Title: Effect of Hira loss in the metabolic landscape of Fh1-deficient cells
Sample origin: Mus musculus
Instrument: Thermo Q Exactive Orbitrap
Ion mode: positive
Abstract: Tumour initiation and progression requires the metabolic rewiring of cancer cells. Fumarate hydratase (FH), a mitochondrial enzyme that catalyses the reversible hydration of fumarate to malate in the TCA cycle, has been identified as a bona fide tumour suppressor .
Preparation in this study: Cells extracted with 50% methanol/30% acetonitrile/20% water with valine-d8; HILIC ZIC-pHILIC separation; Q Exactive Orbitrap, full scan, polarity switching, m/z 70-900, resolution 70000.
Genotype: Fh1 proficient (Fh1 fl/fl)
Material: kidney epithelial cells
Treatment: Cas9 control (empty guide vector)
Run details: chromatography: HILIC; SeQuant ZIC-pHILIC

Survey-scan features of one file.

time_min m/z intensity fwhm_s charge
2.75 323.174 5.2e5 22 -
2.75 109.076 3.6e5 22 -
2.75 98.984 3.4e5 24 -
2.75 156.077 2.5e5 15 -
2.75 142.097 2.4e5 28 -
2.77 120.081 2.2e6 8 -
2.77 377.145 3.9e5 11 -
2.79 90.091 2.3e6 14 -
2.79 656.251 4.5e5 33 1
2.79 250.988 2.4e5 38 -
2.81 151.061 3.9e5 8 -
2.81 148.043 2.7e5 8 -
2.83 157.170 6.1e5 50 -
2.83 120.066 4.6e5 52 -
2.83 283.103 3.4e5 12 -
2.83 309.326 2.8e5 30 -
2.83 208.118 2.6e5 8 -
2.85 235.080 5.3e5 36 -
2.85 324.091 3.6e5 9 -
2.85 99.055 3.4e5 57 -
2.85 486.280 3.1e5 27 -
2.85 148.097 2.3e5 31 -
2.87 453.187 1.1e6 9 1
2.89 184.097 5.3e5 10 -
2.89 246.114 2.8e5 8 -
2.91 150.112 1.7e6 13 1
2.91 202.107 1.1e6 10 -
2.91 134.027 7.0e5 9 -
2.91 221.116 2.8e5 8 -
2.91 265.175 2.6e5 8 -
2.93 129.066 5.0e5 52 -
2.95 98.983 4.1e5 31 -
2.95 175.108 2.5e5 13 -
2.95 249.123 2.3e5 44 -
2.97 90.055 3.1e5 13 -
2.97 236.073 2.8e5 34 -
2.99 268.104 9.6e5 9 -
2.99 251.077 8.5e5 8 -
2.99 137.046 4.0e5 8 -
2.99 182.048 2.2e5 13 -
3.01 479.191 3.7e5 9 -
3.01 182.056 2.7e5 8 -
3.01 206.140 2.2e5 26 -
3.01 255.144 2.2e5 14 -
3.04 258.108 8.8e5 9 -
3.04 112.050 6.5e5 10 -
3.04 197.128 2.5e5 15 -
3.04 358.050 2.2e5 15 -
3.06 409.174 1.0e6 10 1
3.06 138.066 6.6e5 15 -
3.06 111.117 5.6e5 45 -
3.06 141.113 4.0e5 29 -
3.06 332.999 4.0e5 99 -
3.06 176.092 3.8e5 16 -
3.06 212.078 3.3e5 27 -
3.06 180.077 3.0e5 8 -
3.06 205.118 2.4e5 13 -
3.06 200.173 2.3e5 36 -
3.06 128.082 2.2e5 49 -
3.08 146.081 1.7e6 10 1
3.08 86.060 1.1e6 13 -
3.08 469.196 2.6e5 9 -
3.08 180.086 2.3e5 31 -
3.10 158.081 6.1e5 23 -
3.12 171.076 1.7e6 12 -
3.12 315.158 1.4e6 36 -
3.12 281.295 4.5e5 29 1
3.12 192.086 2.2e5 7 -
3.14 126.066 4.8e5 10 -
3.14 246.145 3.5e5 12 -
3.14 212.075 2.7e5 15 -
3.14 131.053 2.3e5 22 -
3.14 253.179 2.2e5 85 -
3.16 215.139 1.1e6 7 -
3.16 347.149 4.7e5 7 -
3.18 187.127 2.7e5 49 1
3.20 302.305 1.7e6 19 1
3.20 230.248 1.1e6 15 1
3.20 173.128 2.7e5 27 -
3.20 289.139 2.4e5 21 -
3.22 79.021 2.1e6 10 -
3.22 332.005 3.7e5 50 -
3.24 241.154 2.0e6 60 1
3.24 115.086 5.9e5 7 -
3.24 114.060 3.2e5 10 -
3.26 136.048 4.6e5 10 -
3.28 307.143 5.2e5 10 -
3.28 284.171 3.3e5 8 -
3.28 442.064 2.7e5 8 -
3.28 155.093 2.6e5 9 -
3.30 229.154 6.2e5 12 -
3.30 496.276 5.7e5 10 1
3.30 301.293 3.6e5 15 -
3.30 86.071 3.0e5 9 -
3.30 440.066 2.8e5 8 -
3.32 158.118 1.2e6 12 -
3.32 366.152 3.9e5 7 -
3.33 166.073 1.8e6 8 -
3.33 88.076 1.6e6 12 -
3.33 146.117 2.8e5 8 -
